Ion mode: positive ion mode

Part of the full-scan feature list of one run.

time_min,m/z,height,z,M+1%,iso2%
4.88,721.076,3.2e1,-,-,-
4.89,1059.107,1.1e2,1,64,-
4.89,1073.125,1.0e2,-,-,-
4.89,665.113,6.8e1,1,37,-
4.89,696.135,4.8e1,-,-,-
4.89,372.116,4.5e1,-,-,-
4.89,707.094,3.4e1,-,-,-
4.90,351.006,7.6e1,-,-,-
4.90,721.214,4.1e1,-,-,-
4.90,439.998,4.2e1,1,27,-
4.90,436.170,3.5e1,-,-,-
4.90,438.023,3.3e1,-,-,-
4.92,251.182,5.3e1,-,-,-
4.94,365.162,1.3e2,1,22,-
4.96,207.415,7.8e1,-,-,-
4.96,393.991,7.4e1,-,-,-
4.96,383.097,6.7e1,-,-,-
4.96,327.061,6.2e1,-,-,-
4.96,529.012,7.0e1,-,-,-
4.96,739.054,6.4e1,-,-,-
4.96,732.060,5.9e1,-,-,-
4.96,373.129,5.4e1,-,-,-
4.96,386.139,4.9e1,-,-,-
4.96,326.050,4.7e1,-,-,-
4.96,1060.094,3.7e1,-,-,-
4.96,1129.034,3.6e1,1,56,-
4.96,1073.103,3.5e1,-,-,-
4.96,207.478,3.4e1,-,-,-
4.97,209.066,8.2e1,-,-,-
4.97,433.018,3.4e1,-,-,-
5.01,154.993,3.3e1,-,-,-
5.04,718.245,3.4e1,-,-,-
5.07,182.189,1.0e2,-,-,-
5.09,182.973,3.1e1,-,-,-
5.10,317.044,3.7e1,-,-,-
5.11,559.178,7.2e1,-,-,-
5.11,335.053,6.0e1,-,-,-
5.11,612.091,5.9e1,-,-,-
5.12,186.955,7.2e1,-,-,-
5.13,182.079,5.1e1,-,-,-
5.15,182.976,3.5e1,-,-,-
5.17,237.109,6.9e1,-,-,-
5.18,343.107,3.7e1,-,-,-
5.19,188.111,3.7e1,-,-,-
5.24,807.220,3.2e1,-,-,-
5.26,111.983,3.5e1,-,-,-
5.26,154.987,3.4e1,-,-,-
5.29,799.264,3.6e1,-,-,-
5.30,487.107,4.2e1,-,-,-
5.31,647.093,4.3e1,-,-,-
5.32,237.110,7.3e1,-,-,-
5.35,102.011,4.3e1,-,-,-
5.39,502.151,7.5e1,1,32,-
5.39,839.301,3.7e1,-,-,-
5.41,592.157,1.2e2,1,55,-
5.41,141.959,8.0e1,1,15,14
5.41,207.063,7.9e1,1,13,-
5.41,610.196,3.9e1,-,-,-
5.41,111.982,3.9e1,-,-,-
5.41,692.074,3.6e1,-,-,-
5.42,559.151,7.6e1,-,-,-
5.44,615.139,3.5e1,-,-,-
5.45,662.260,3.3e1,-,-,-
5.52,610.195,7.2e1,-,-,-
5.55,102.013,5.9e1,-,-,-
5.57,154.989,4.7e1,-,-,-
5.66,111.981,3.6e1,-,-,-
5.67,576.157,4.4e1,-,-,-
5.68,202.122,1.3e2,-,-,-
5.72,207.155,4.4e1,-,-,-
5.72,646.073,3.1e1,-,-,-
5.73,207.063,6.7e1,-,-,-
5.73,207.158,4.3e1,-,-,-
5.73,592.165,5.8e1,-,-,-
5.73,647.091,3.2e1,-,-,-
5.76,309.218,4.3e1,-,-,-
5.81,665.253,3.2e1,-,-,-
5.82,169.975,3.3e1,-,-,-
5.82,309.223,3.2e1,-,-,-
5.86,143.039,3.7e1,-,-,-
5.89,414.149,9.5e1,-,-,-
5.89,467.056,3.1e1,-,-,-
5.89,532.026,9.3e1,-,-,-
5.89,837.316,9.1e1,1,44,-
5.90,138.126,6.5e1,-,-,-
5.90,422.113,5.2e1,-,-,-
5.90,534.029,4.9e1,-,-,-
5.90,218.100,4.6e1,-,-,-
5.90,467.062,3.3e1,-,-,-
5.92,252.104,9.9e1,-,-,-
5.93,853.315,3.2e1,-,-,-
5.95,534.023,3.4e1,-,-,-
5.99,111.984,3.7e1,-,-,-
5.99,355.113,3.7e1,-,-,-
5.99,182.978,3.6e1,-,-,-
6.00,325.101,7.1e1,-,-,-
6.00,141.959,7.7e1,-,-,-
6.02,355.106,3.7e1,-,-,-
6.03,369.106,5.5e1,-,-,-
6.05,102.012,6.1e1,-,-,-
6.05,610.188,3.1e1,-,-,-
6.05,156.972,3.1e1,-,-,-
6.11,543.188,4.3e1,-,-,-
6.13,154.988,5.0e1,-,-,-
6.16,543.195,3.2e1,-,-,-
6.17,575.162,8.0e1,1,36,-
6.17,823.299,6.2e1,-,-,-
6.17,102.014,5.0e1,-,-,-
6.18,823.308,6.1e1,1,52,-
6.21,154.986,4.8e1,-,-,-
6.22,111.982,4.2e1,-,-,-
6.25,575.152,1.0e2,1,35,-
6.28,805.290,3.4e1,1,50,-
6.29,111.982,4.2e1,-,-,-
6.30,805.304,3.3e1,1,52,-
6.32,575.161,7.2e1,-,-,-
6.33,597.098,3.7e1,-,-,-
6.33,525.179,1.0e2,1,33,-
6.33,191.140,5.0e1,-,-,-
6.34,596.097,5.9e1,-,-,-
6.34,154.989,4.6e1,-,-,-
6.39,182.972,4.1e1,-,-,-
6.39,111.984,4.0e1,-,-,-
6.39,526.194,3.1e1,-,-,-
6.42,102.012,4.9e1,-,-,-
6.43,559.182,3.4e1,-,-,-
6.48,141.959,7.6e1,-,-,-
6.48,154.991,4.7e1,-,-,-
6.49,110.017,5.2e1,-,-,-
6.52,130.967,1.1e2,1,7,-
6.53,649.259,6.2e1,-,-,-
6.66,102.014,5.4e1,-,-,-
6.69,154.989,4.2e1,-,-,-
6.71,156.969,3.1e1,-,-,-
6.73,182.971,3.3e1,-,-,-
6.80,182.971,3.3e1,-,-,-
6.81,128.951,8.9e1,-,-,-
6.88,158.002,1.2e2,-,-,-
6.89,159.964,3.3e1,-,-,-
7.00,143.036,3.1e1,-,-,-
7.02,159.966,3.3e1,-,-,-
7.04,182.977,3.9e1,-,-,-
7.16,182.983,3.1e1,-,-,-
7.21,102.011,4.4e1,-,-,-
7.23,111.983,4.5e1,-,-,-
7.25,159.966,3.1e1,-,-,-
7.26,141.956,6.9e1,-,-,-
7.32,128.951,9.3e1,-,-,-
7.35,159.968,3.2e1,-,-,-
7.38,182.977,3.7e1,-,-,-
7.42,141.959,8.0e1,-,-,-
7.48,102.014,6.0e1,-,-,-
7.49,111.984,4.2e1,-,-,-
7.51,154.987,5.5e1,-,-,-
7.57,154.984,5.5e1,-,-,-
7.60,169.979,3.1e1,-,-,-
7.62,156.970,4.1e1,-,-,-
7.62,171.992,3.2e1,-,-,-
7.67,111.981,4.1e1,-,-,-
7.67,169.976,3.1e1,-,-,-
7.68,143.038,3.4e1,-,-,-
7.75,169.977,3.5e1,-,-,-
7.77,115.965,3.1e1,-,-,-
7.82,156.972,3.2e1,-,-,-
7.85,154.989,4.7e1,-,-,-
7.86,102.013,5.1e1,-,-,-
7.89,143.040,3.7e1,-,-,-
7.96,335.054,3.5e1,-,-,-
7.97,482.213,4.3e1,-,-,-
7.97,317.048,3.3e1,-,-,-
7.97,111.983,4.2e1,-,-,-
7.98,482.205,5.4e1,1,26,-
7.99,518.093,3.1e1,-,-,-
8.06,182.977,3.3e1,-,-,-
8.10,154.992,4.0e1,-,-,-
8.13,228.196,4.5e1,-,-,-
8.17,228.191,5.7e1,-,-,-
8.21,228.194,6.8e1,-,-,-
8.25,154.988,5.0e1,-,-,-
8.29,102.012,4.4e1,-,-,-
8.30,169.978,3.5e1,-,-,-
8.31,111.985,4.0e1,-,-,-
8.31,159.966,3.3e1,-,-,-
8.36,141.960,8.1e1,-,-,-
8.40,228.192,4.6e1,-,-,-
8.41,154.992,4.9e1,-,-,-
8.57,143.040,3.3e1,-,-,-
8.58,111.983,4.0e1,-,-,-
8.58,139.989,3.1e1,-,-,-
8.76,141.961,8.7e1,-,-,-
8.77,102.013,5.0e1,-,-,-
8.78,182.975,4.8e1,-,-,-
8.79,169.977,3.7e1,-,-,-
8.79,154.989,5.5e1,-,-,-
8.80,186.956,1.2e2,-,-,-
8.85,159.965,4.1e1,-,-,-
8.88,154.986,5.6e1,-,-,-
8.92,267.119,7.4e1,-,-,-
8.92,409.155,6.4e1,-,-,-
8.92,466.207,6.3e1,-,-,-
8.93,432.226,1.1e2,-,-,-
8.93,474.239,9.0e1,1,32,-
8.93,790.346,6.0e1,-,-,-
8.93,425.128,5.0e1,-,-,-
8.93,466.215,4.4e1,-,-,-
8.93,154.991,3.8e1,-,-,-
8.94,105.069,1.3e2,1,14,-
8.94,121.064,7.0e1,-,-,-
8.94,486.082,4.3e1,-,-,-
8.94,281.097,3.1e1,-,-,-
8.94,488.252,3.1e1,1,37,-
8.97,409.151,4.4e1,-,-,-
9.00,141.959,7.9e1,-,-,-
9.03,389.177,3.4e1,-,-,-
9.05,267.120,5.1e1,-,-,-
9.11,419.210,4.1e1,-,-,-
9.12,184.984,3.2e1,-,-,-
9.12,267.121,3.1e1,-,-,-
9.14,419.215,4.6e1,-,-,-
9.15,432.228,5.5e1,-,-,-
9.18,159.964,3.2e1,-,-,-
9.21,130.008,8.5e1,-,-,-
9.21,154.991,3.5e1,-,-,-
9.21,182.976,3.2e1,-,-,-
9.27,404.189,3.1e1,-,-,-
9.29,242.283,6.7e1,-,-,-
9.29,419.216,4.0e1,-,-,-
9.29,186.955,9.5e1,-,-,-
9.31,102.013,4.5e1,-,-,-
9.32,242.279,7.2e1,1,21,-
9.33,182.975,4.2e1,-,-,-
9.36,267.118,3.3e1,-,-,-
9.38,474.239,3.3e1,-,-,-
9.40,169.977,3.3e1,-,-,-
9.40,242.281,5.6e1,-,-,-
9.41,139.987,3.1e1,-,-,-
9.45,154.989,4.9e1,-,-,-
9.45,288.286,3.5e1,-,-,-
9.50,186.958,9.7e1,-,-,-
9.52,154.986,5.0e1,-,-,-
9.52,111.984,3.8e1,-,-,-
9.64,242.279,4.1e1,-,-,-
9.67,111.981,3.7e1,-,-,-
9.67,184.981,3.4e1,-,-,-
9.68,154.991,4.5e1,-,-,-
9.71,102.012,3.7e1,-,-,-
9.71,169.978,3.1e1,-,-,-
9.72,242.282,3.7e1,-,-,-
9.72,139.987,3.7e1,-,-,-
9.78,186.957,9.8e1,-,-,-
9.78,102.012,3.8e1,-,-,-
9.81,154.991,3.6e1,-,-,-
9.84,154.986,5.0e1,-,-,-
9.84,182.975,4.6e1,-,-,-
9.89,184.984,3.2e1,-,-,-
10.03,346.288,8.3e1,1,29,-
10.03,154.987,4.3e1,-,-,-
10.05,191.180,4.0e1,-,-,-
10.05,111.985,3.6e1,-,-,-
10.05,135.115,3.2e1,-,-,-
10.05,184.984,3.6e1,-,-,-
10.06,337.235,3.6e1,-,-,-
10.11,141.959,7.2e1,-,-,-
10.12,381.251,3.6e1,-,-,-
10.13,390.311,8.7e1,-,-,-
10.13,154.987,4.2e1,-,-,-
10.18,111.983,4.0e1,-,-,-
10.19,346.282,4.6e1,-,-,-
10.21,154.990,4.9e1,-,-,-
10.31,354.275,3.8e1,-,-,-
10.32,186.956,9.2e1,-,-,-
10.37,184.981,3.4e1,-,-,-
10.38,113.964,8.4e1,1,16,-
10.40,346.284,4.3e1,-,-,-
10.41,128.953,5.8e1,-,-,-
10.41,139.988,3.7e1,-,-,-
10.48,346.286,4.4e1,-,-,-
10.49,184.985,3.6e1,-,-,-
10.50,154.989,3.8e1,-,-,-
10.57,186.958,9.9e1,-,-,-
10.59,154.991,3.6e1,-,-,-
10.60,390.313,3.5e1,-,-,-
10.65,184.981,3.8e1,-,-,-
10.70,154.988,5.0e1,-,-,-
10.71,128.951,6.1e1,-,-,-
10.75,141.960,6.9e1,-,-,-
10.82,154.986,4.4e1,-,-,-
10.86,111.519,3.8e1,-,-,-
10.87,149.951,3.1e1,-,-,-
10.99,115.963,3.4e1,-,-,-
11.00,149.952,3.2e1,-,-,-
11.01,184.984,3.5e1,-,-,-
11.02,143.959,3.1e1,-,-,-
11.07,128.954,5.0e1,-,-,-
11.07,154.983,4.4e1,-,-,-
11.08,182.976,4.2e1,-,-,-
11.09,111.985,3.1e1,-,-,-
11.15,182.959,3.3e1,-,-,-
11.17,186.957,8.0e1,-,-,-
11.26,184.984,4.1e1,-,-,-
11.27,141.958,5.6e1,1,16,-
11.30,182.972,4.4e1,-,-,-
11.35,141.963,6.2e1,-,-,-
11.36,154.988,4.5e1,-,-,-
11.38,186.961,8.0e1,-,-,-
11.38,115.965,3.1e1,-,-,-
11.54,335.269,4.6e1,-,-,-
11.55,184.985,4.8e1,-,-,-
11.55,143.959,3.1e1,-,-,-
11.56,154.991,4.0e1,-,-,-
11.56,149.952,3.5e1,-,-,-
11.56,366.317,3.4e1,-,-,-
11.57,102.014,3.1e1,-,-,-
11.61,182.974,4.3e1,-,-,-
11.66,335.273,4.4e1,-,-,-
11.71,154.987,4.2e1,-,-,-
11.72,184.985,5.2e1,-,-,-
11.74,110.018,6.7e1,-,-,-
11.75,616.445,4.7e1,-,-,-
11.75,101.068,3.1e1,-,-,-
11.76,141.961,6.3e1,-,-,-
11.76,454.358,4.5e1,-,-,-
11.77,366.313,4.3e1,-,-,-
11.78,542.410,3.3e1,-,-,-
11.79,184.986,5.4e1,-,-,-
11.81,291.246,3.6e1,-,-,-
11.81,401.276,3.1e1,-,-,-
11.83,335.273,6.4e1,-,-,-
11.83,128.951,4.2e1,-,-,-
11.85,440.344,1.1e2,-,-,-
11.85,366.318,5.5e1,-,-,-
11.86,396.323,5.8e1,-,-,-
11.89,141.962,6.3e1,-,-,-
11.90,485.379,3.4e1,-,-,-
11.91,440.349,1.0e2,-,-,-
11.91,335.269,6.4e1,-,-,-
11.92,454.356,5.7e1,-,-,-
11.93,143.963,3.1e1,-,-,-
11.94,423.318,3.7e1,-,-,-
11.95,396.323,5.6e1,-,-,-
11.95,379.299,5.2e1,-,-,-
11.95,485.371,4.5e1,-,-,-
11.95,441.353,3.6e1,-,-,-
11.95,401.282,3.5e1,-,-,-
11.99,154.982,3.6e1,-,-,-
12.00,454.365,6.1e1,-,-,-
12.00,366.317,5.6e1,-,-,-
12.00,542.403,4.3e1,-,-,-
12.01,182.969,4.9e1,-,-,-
12.03,379.294,6.1e1,-,-,-
12.03,291.245,3.3e1,-,-,-
12.05,410.337,6.8e1,-,-,-
12.05,366.314,5.7e1,-,-,-
12.06,143.962,3.3e1,-,-,-
12.08,616.437,5.2e1,-,-,-
12.08,158.004,7.8e1,-,-,-
12.09,110.018,5.9e1,-,-,-
12.09,529.398,3.7e1,-,-,-
12.09,130.966,3.4e1,-,-,-
12.10,498.381,5.6e1,-,-,-
12.10,149.955,3.2e1,-,-,-
12.11,115.965,3.4e1,-,-,-
12.13,143.960,3.8e1,-,-,-
12.13,586.434,3.4e1,-,-,-
12.16,616.443,4.8e1,-,-,-
12.17,141.961,5.8e1,-,-,-
12.17,498.387,5.8e1,-,-,-
12.18,154.989,3.3e1,-,-,-
12.20,542.407,4.4e1,-,-,-
12.22,423.321,4.5e1,-,-,-
12.23,660.460,3.3e1,1,42,-
12.25,572.418,7.8e1,-,-,-
12.25,441.343,3.4e1,-,-,-
12.26,528.394,1.1e2,1,39,18
12.26,379.297,5.8e1,-,-,-
12.27,184.984,6.3e1,-,-,-
12.29,454.360,7.0e1,-,-,-
12.29,467.342,4.4e1,-,-,-
12.30,498.378,5.7e1,1,38,-
12.30,143.958,3.5e1,-,-,-
12.30,445.299,3.1e1,-,-,-
12.31,396.321,7.2e1,-,-,-
12.31,441.350,3.9e1,-,-,-
12.31,141.987,3.1e1,-,-,-
12.32,149.953,4.0e1,-,-,-
12.33,184.982,6.2e1,-,-,-
12.33,380.318,4.2e1,-,-,-
12.33,115.965,3.4e1,-,-,-
12.34,140.998,3.2e1,-,-,-
12.35,440.345,1.3e2,-,-,-
12.35,410.339,7.0e1,-,-,-
12.35,423.321,3.1e1,-,-,-
12.36,366.313,7.5e1,-,-,-
12.36,335.272,6.6e1,-,-,-
12.37,616.433,3.4e1,-,-,-
12.37,279.154,3.3e1,-,-,-
12.39,184.988,5.5e1,-,-,-
12.39,468.368,3.8e1,-,-,-
12.41,556.418,4.0e1,-,-,-
12.41,498.383,4.4e1,-,-,-
